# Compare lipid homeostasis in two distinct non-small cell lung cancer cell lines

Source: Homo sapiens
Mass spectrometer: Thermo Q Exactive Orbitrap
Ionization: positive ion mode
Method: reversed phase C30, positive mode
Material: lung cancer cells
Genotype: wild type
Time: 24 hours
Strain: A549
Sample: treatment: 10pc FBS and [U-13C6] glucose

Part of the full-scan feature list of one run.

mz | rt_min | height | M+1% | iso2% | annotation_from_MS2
953.824 | 23.11 | 4.2e6 | 55 | - |
933.824 | 23.11 | 3.5e6 | 63 | 106 |
931.818 | 23.11 | 2.8e6 | 88 | - |
950.814 | 23.11 | 2.3e6 | - | - |
930.814 | 23.11 | 1.9e6 | - | - |
961.852 | 23.11 | 1.6e6 | 64 | 94 |
937.839 | 23.12 | 2.6e6 | 64 | - |
939.850 | 23.12 | 1.9e6 | - | - |
728.662 | 23.15 | 6.1e6 | - | - |
700.629 | 23.15 | 5.3e6 | - | - |
907.807 | 23.15 | 1.6e6 | 60 | 96 |
899.782 | 23.16 | 1.6e6 | 74 | - |
927.812 | 23.38 | 2.4e6 | - | - |
723.602 | 23.42 | 1.4e7 | 51 | 12 |
968.883 | 23.42 | 7.6e6 | - | - |
815.700 | 23.42 | 6.7e6 | - | - | SM 42:1;O2, C47H95N2O6P [M+H]+
739.573 | 23.42 | 3.3e6 | 54 | 15 |
707.606 | 23.42 | 2.9e6 | 47 | 16 |
1005.857 | 23.42 | 2.0e6 | 77 | - |
739.704 | 23.42 | 1.7e6 | 74 | - |
829.801 | 23.46 | 1.7e6 | 53 | - |
848.771 | 23.48 | 2.6e6 | - | - | TG 50:2, C53H98O6 [M+NH4]+
879.808 | 23.48 | 2.4e6 | 68 | 46 |
857.799 | 23.48 | 2.0e6 | 83 | - |
855.795 | 23.48 | 1.4e6 | - | - |
851.781 | 23.49 | 4.1e6 | 55 | 45 |
877.797 | 23.49 | 3.2e6 | 64 | - |
859.808 | 23.49 | 2.8e6 | 72 | 96 |
953.828 | 23.49 | 2.7e6 | 75 | 88 |
863.823 | 23.49 | 2.4e6 | 61 | 62 |
981.855 | 23.49 | 1.9e6 | 57 | - |
856.798 | 23.49 | 1.4e6 | - | - |
965.868 | 23.49 | 1.4e6 | 57 | - |
833.792 | 23.51 | 2.0e6 | 79 | 98 |
822.755 | 23.52 | 2.1e6 | 58 | - | TG 48:1, C51H96O6 [M+NH4]+
825.766 | 23.52 | 1.9e6 | 61 | 49 |
837.806 | 23.52 | 1.8e6 | 63 | 88 |
831.784 | 23.52 | 1.5e6 | - | - |
876.799 | 23.53 | 1.8e6 | - | - |
927.812 | 23.53 | 1.8e6 | - | - |
